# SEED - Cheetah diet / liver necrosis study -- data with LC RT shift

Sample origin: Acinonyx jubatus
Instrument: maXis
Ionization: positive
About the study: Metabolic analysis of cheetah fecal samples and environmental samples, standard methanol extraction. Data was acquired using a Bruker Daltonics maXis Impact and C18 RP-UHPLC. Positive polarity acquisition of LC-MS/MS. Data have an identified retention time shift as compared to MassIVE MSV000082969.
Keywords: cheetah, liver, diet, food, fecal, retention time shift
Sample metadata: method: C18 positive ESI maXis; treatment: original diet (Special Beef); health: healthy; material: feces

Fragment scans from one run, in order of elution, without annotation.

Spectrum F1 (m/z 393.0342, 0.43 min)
156.981:100,
174.991:89,
193.002:41,
275.008:25,
138.970:9,
293.017:8,
211.012:5,
256.998:5,
175.994:5,
110.975:4,
157.985:3,
128.986:3

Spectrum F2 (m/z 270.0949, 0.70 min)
137.046:100,
136.062:34,
164.998:22,
179.046:21,
198.981:19,
197.055:19,
183.005:13,
138.050:11,
270.095:11,
219.025:11,
201.020:11,
208.977:9,
110.071:7,
152.056:6

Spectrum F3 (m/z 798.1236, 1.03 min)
177.102:100,
160.076:89,
178.104:17,
161.079:8,
622.044:5,
159.092:5,
621.993:3

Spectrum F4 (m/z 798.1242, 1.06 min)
177.102:100,
160.076:79,
178.106:10,
161.076:8,
159.090:6,
132.043:3,
132.078:2,
162.080:2

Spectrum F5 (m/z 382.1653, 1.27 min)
184.027:100,
202.038:90,
220.050:35,
283.097:21,
138.022:11,
174.043:9,
156.032:9,
203.043:8,
84.960:7,
185.031:6,
301.109:5,
157.037:4,
255.102:4,
284.100:4

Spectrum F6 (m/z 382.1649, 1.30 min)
184.028:100,
202.039:73,
220.050:31,
283.095:14,
156.032:9,
138.022:8,
84.960:7,
174.043:5,
301.110:5,
185.031:4,
192.055:4,
203.039:4

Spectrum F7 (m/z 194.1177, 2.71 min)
135.044:100,
107.050:89,
194.118:17,
91.054:5,
103.052:5

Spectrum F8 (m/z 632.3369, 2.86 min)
632.335:100,
358.208:10,
175.118:10,
503.295:9,
240.100:8,
187.070:8,
201.124:7,
129.103:6,
614.322:6,
258.106:6,
186.078:6,
299.135:5,
324.110:4,
412.231:4

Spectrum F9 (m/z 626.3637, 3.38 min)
623.033:100,
624.036:27,
541.009:13,
626.359:10,
622.029:6,
377.150:4,
540.007:4,
542.008:4,
559.022:3,
393.971:3,
116.069:3,
399.129:3,
173.090:3,
187.107:2

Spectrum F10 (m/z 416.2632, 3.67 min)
416.263:100,
139.075:25,
243.090:24,
120.080:20,
179.144:17,
232.117:16,
85.028:16,
95.086:16,
133.100:15,
144.101:14,
161.131:14,
81.071:14,
91.054:13,
117.072:13

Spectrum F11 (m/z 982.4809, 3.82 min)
272.170:100,
982.476:72,
173.128:71,
201.123:55,
373.217:43,
501.279:40,
616.308:33,
973.967:25,
729.388:20,
973.461:18,
617.306:16,
330.168:16,
86.098:15,
971.496:15

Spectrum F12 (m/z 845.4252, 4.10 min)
203.102:100,
204.106:13,
375.202:12,
216.097:9,
234.123:9,
86.096:9,
262.118:8,
329.180:8,
316.184:5,
376.200:4,
446.248:4,
785.375:3,
263.124:3,
580.787:3

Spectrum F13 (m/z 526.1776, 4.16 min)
503.161:100,
485.150:65,
504.165:27,
486.153:16,
387.183:13,
505.164:11,
423.206:9,
405.194:8,
369.173:8,
521.172:5,
148.004:4,
467.145:4,
487.154:4,
424.208:3

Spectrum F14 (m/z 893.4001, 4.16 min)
331.226:100,
349.237:44,
332.230:27,
313.218:16,
350.239:12,
271.205:12,
283.206:5,
295.200:5,
272.210:4,
351.244:4,
371.219:3,
149.131:3,
253.193:3,
314.217:3

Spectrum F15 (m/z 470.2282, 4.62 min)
345.144:100,
346.148:30,
241.129:15,
449.311:12,
467.325:9,
454.316:8,
180.102:7,
162.113:7,
85.029:7,
170.091:7,
450.315:6,
468.326:6,
369.245:5,
347.151:5

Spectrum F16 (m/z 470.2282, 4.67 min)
345.143:100,
346.148:17,
85.028:7,
347.150:6,
180.103:5,
454.310:4,
159.115:3,
456.331:3,
161.129:3,
199.151:3,
144.099:3,
133.100:3,
267.115:3,
213.109:3

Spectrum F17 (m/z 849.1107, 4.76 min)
579.059:100,
271.059:72,
597.069:68,
363.040:59,
345.028:44,
580.060:32,
464.282:31,
598.074:24,
327.018:24,
309.005:22,
272.066:12,
364.036:12,
565.071:10,
465.287:8

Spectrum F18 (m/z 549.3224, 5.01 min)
547.334:100,
447.246:47,
483.261:45,
426.320:45,
424.307:43,
465.249:40,
85.029:30,
147.119:22,
425.309:20,
126.022:20,
466.253:20,
355.264:19,
351.131:17,
263.200:17

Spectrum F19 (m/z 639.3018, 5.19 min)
301.155:100,
429.165:90,
431.182:72,
516.234:44,
430.172:29,
413.172:27,
432.185:24,
639.299:22,
517.234:20,
302.158:19,
204.086:16,
180.103:14,
289.156:13,
223.108:13

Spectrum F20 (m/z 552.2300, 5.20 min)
411.221:100,
393.209:57,
413.235:52,
395.227:49,
509.187:44,
429.227:37,
493.192:37,
549.339:36,
511.201:29,
491.178:29,
412.220:25,
527.200:23,
396.233:17,
414.238:16

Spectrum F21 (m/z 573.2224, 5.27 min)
448.139:100,
449.143:31,
166.086:29,
283.060:27,
450.146:6,
291.167:4,
284.063:4,
167.090:3,
180.105:2,
164.921:2

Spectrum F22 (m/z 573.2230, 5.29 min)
448.139:100,
449.142:30,
166.086:26,
283.061:22,
450.146:5,
284.063:3,
167.089:2

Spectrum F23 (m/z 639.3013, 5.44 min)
301.154:100,
431.180:38,
302.158:15,
413.169:7,
432.189:6,
166.086:5,
371.162:4,
303.167:4,
463.230:4,
273.170:4,
289.156:4,
124.074:3,
639.301:3,
288.146:3

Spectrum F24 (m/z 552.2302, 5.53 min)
493.192:100,
511.203:90,
413.236:88,
395.225:70,
529.215:52,
431.248:33,
494.196:29,
396.230:28,
512.208:24,
414.240:23,
357.279:13,
432.251:13,
530.217:10,
495.191:9

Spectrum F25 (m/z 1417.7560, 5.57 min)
357.279:100,
358.283:25,
375.290:23,
767.582:7,
376.293:7,
339.269:5,
865.551:5,
847.541:4,
359.287:4,
768.585:4,
749.571:4,
866.552:3,
785.593:2,
848.541:2

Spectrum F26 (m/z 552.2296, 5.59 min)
413.237:100,
511.203:86,
529.214:80,
395.225:78,
493.193:71,
431.248:33,
512.206:28,
414.240:27,
494.197:26,
396.231:21,
530.217:18,
547.225:15,
432.253:11,
449.256:8

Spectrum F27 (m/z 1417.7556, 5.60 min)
357.279:100,
375.290:23,
358.281:21,
767.580:7,
339.268:6,
376.292:4,
359.284:4,
865.552:4,
749.573:4,
768.587:4,
847.535:4,
866.550:3

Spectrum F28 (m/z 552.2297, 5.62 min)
413.236:100,
395.225:81,
529.213:79,
493.191:74,
511.203:74,
431.250:46,
512.211:37,
513.358:28,
396.229:24,
494.195:23,
530.219:23,
547.227:15,
414.240:15,
449.261:10

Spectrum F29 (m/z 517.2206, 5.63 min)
142.938:100,
514.359:17,
515.365:10,
397.273:8,
419.255:6,
241.131:4,
119.086:4,
311.198:4,
181.085:4,
420.258:3

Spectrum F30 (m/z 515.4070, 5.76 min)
515.406:100,
465.253:70,
157.050:43,
429.231:41,
447.242:34,
466.256:26,
85.029:26,
431.245:25,
449.257:24,
467.264:19,
413.240:17,
216.122:10,
448.246:9,
414.265:8

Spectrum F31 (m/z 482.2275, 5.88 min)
289.154:100,
301.155:71,
437.265:69,
194.080:41,
152.070:25,
302.156:22,
438.262:15,
229.134:13,
290.165:13,
135.116:7,
195.089:7,
431.243:6,
166.087:6,
153.072:6

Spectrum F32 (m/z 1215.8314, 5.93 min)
823.540:100,
824.543:51,
825.545:17,
821.521:8,
822.524:4,
805.528:3,
826.553:3,
820.515:3,
827.534:2,
819.499:2,
437.265:2,
1215.823:2

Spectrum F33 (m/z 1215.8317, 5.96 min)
435.250:100,
820.512:89,
825.526:89,
821.517:72,
819.509:58,
826.530:43,
822.520:30,
436.254:27,
823.509:15,
827.531:12,
824.504:6,
805.514:6,
437.255:5,
839.508:4

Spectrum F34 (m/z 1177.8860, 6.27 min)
357.279:100,
358.283:28,
375.290:19,
785.593:15,
786.596:8,
339.269:6,
376.293:5,
359.286:4,
767.583:3,
787.599:2,
393.300:2

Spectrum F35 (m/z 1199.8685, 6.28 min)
415.282:100,
416.286:26,
807.575:18,
433.293:13,
808.578:10,
417.289:4,
434.296:4,
809.582:3,
413.266:2

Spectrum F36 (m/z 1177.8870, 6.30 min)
357.280:100,
358.283:32,
375.290:21,
785.593:16,
786.596:9,
339.269:7,
376.293:5,
359.286:4,
767.583:3,
393.300:2,
787.600:2

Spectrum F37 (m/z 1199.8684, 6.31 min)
415.282:100,
416.286:27,
413.267:21,
807.575:16,
433.293:13,
808.579:9,
414.270:6,
417.289:4,
434.297:3,
809.582:3

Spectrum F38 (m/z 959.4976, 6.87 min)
959.499:100,
169.049:5

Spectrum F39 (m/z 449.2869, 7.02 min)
449.288:100,
165.089:11,
337.158:3,
171.063:3,
193.118:2,
259.166:2

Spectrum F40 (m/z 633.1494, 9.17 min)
633.150:100,
357.068:10,
223.063:5,
355.068:4,
225.044:4,
282.044:4,
358.063:4,
281.053:4,
224.059:3,
286.006:3,
285.009:3,
300.059:2,
631.318:2,
311.143:2

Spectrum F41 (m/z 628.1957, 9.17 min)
355.069:100,
285.008:48,
223.063:40,
299.062:34,
356.068:29,
359.028:23,
281.050:22,
341.021:21,
357.071:19,
300.069:15,
266.998:15,
371.102:15,
625.392:11,
286.013:11

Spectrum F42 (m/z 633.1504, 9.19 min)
633.151:100,
357.069:8,
358.066:4,
123.043:4,
225.048:4,
631.476:4,
355.067:4,
223.064:4,
285.012:4,
237.109:4,
329.159:4,
267.000:3,
360.028:3,
162.906:3

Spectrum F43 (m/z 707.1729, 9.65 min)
707.168:100,
357.074:3,
355.072:3,
373.102:3,
224.067:3,
137.058:2,
359.029:2,
344.014:2,
323.148:2

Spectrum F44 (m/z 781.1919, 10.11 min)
781.186:100,
431.085:6,
299.058:5,
357.071:4,
356.071:4,
281.054:3,
355.069:3,
373.095:3,
225.057:3,
301.066:3,
360.036:3,
429.090:3,
325.164:3,
286.007:3

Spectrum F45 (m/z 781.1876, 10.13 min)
781.188:100,
355.070:7,
357.070:6,
299.064:4,
267.000:3,
359.027:3,
223.063:3,
281.054:3,
360.031:2,
373.102:2,
356.071:2,
300.058:2,
285.008:2,
282.054:2

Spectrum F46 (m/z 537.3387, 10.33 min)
537.340:100,
282.281:29,
318.791:16,
408.789:14,
281.295:14,
535.340:14,
381.799:14,
283.280:12,
181.086:9,
177.087:9,
471.788:8,
535.265:7,
426.789:7,
453.783:7

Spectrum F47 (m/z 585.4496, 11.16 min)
585.448:100,
582.376:14,
80.949:8,
583.295:8,
158.963:7,
123.041:7,
529.393:7,
195.101:6,
197.075:5,
107.969:4,
181.085:4,
191.069:4,
583.381:4,
251.094:4

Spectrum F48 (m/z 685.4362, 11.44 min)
685.436:100,
685.275:1

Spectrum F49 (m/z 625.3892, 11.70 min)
622.026:100,
625.391:50,
623.033:29,
226.952:24,
477.990:13,
216.923:12,
540.002:11,
323.143:10,
267.122:9,
191.029:8,
623.375:8,
90.978:8,
393.974:8,
158.964:8

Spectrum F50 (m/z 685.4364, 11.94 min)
685.437:100,
216.923:15,
158.964:12,
123.041:8,
226.948:8,
181.080:7,
90.977:6,
163.000:6,
683.439:6,
683.333:6,
288.949:5,
197.077:5,
209.084:5,
251.121:5

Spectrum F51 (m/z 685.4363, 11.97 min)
685.438:100,
226.954:15,
216.924:12,
158.963:9,
683.374:8,
107.967:7,
683.331:6,
175.033:5,
90.978:5,
137.058:5,
683.443:4,
265.109:4,
353.158:4,
147.010:4

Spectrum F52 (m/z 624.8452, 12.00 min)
622.028:100,
540.004:16,
226.952:13,
623.036:11,
216.921:10,
158.963:8,
477.992:4,
622.422:3,
90.977:3,
352.895:3,
237.111:3,
235.133:3,
253.104:3,
137.056:2

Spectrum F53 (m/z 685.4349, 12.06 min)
685.433:100,
216.924:35,
226.954:27,
158.965:26,
218.921:9,
80.949:9,
683.416:8,
123.042:8,
311.151:7,
163.000:6,
251.087:6,
267.125:5,
270.976:5

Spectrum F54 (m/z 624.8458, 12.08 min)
622.029:100,
623.032:16,
226.951:13,
216.923:10,
158.962:9,
540.009:8,
477.994:6,
90.978:5,
218.919:4,
558.019:3,
415.975:3,
475.990:2,
622.422:2,
80.948:2

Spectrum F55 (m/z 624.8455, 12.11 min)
622.027:100,
623.031:16,
226.950:15,
216.923:12,
540.007:10,
158.964:7,
218.920:6,
477.998:5,
621.958:4,
558.017:4,
475.992:4,
455.983:4,
90.978:3,
415.968:3

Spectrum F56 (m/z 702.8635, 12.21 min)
226.951:100,
158.963:30,
362.925:12,
90.978:12,
430.913:7,
280.894:4,
294.935:3
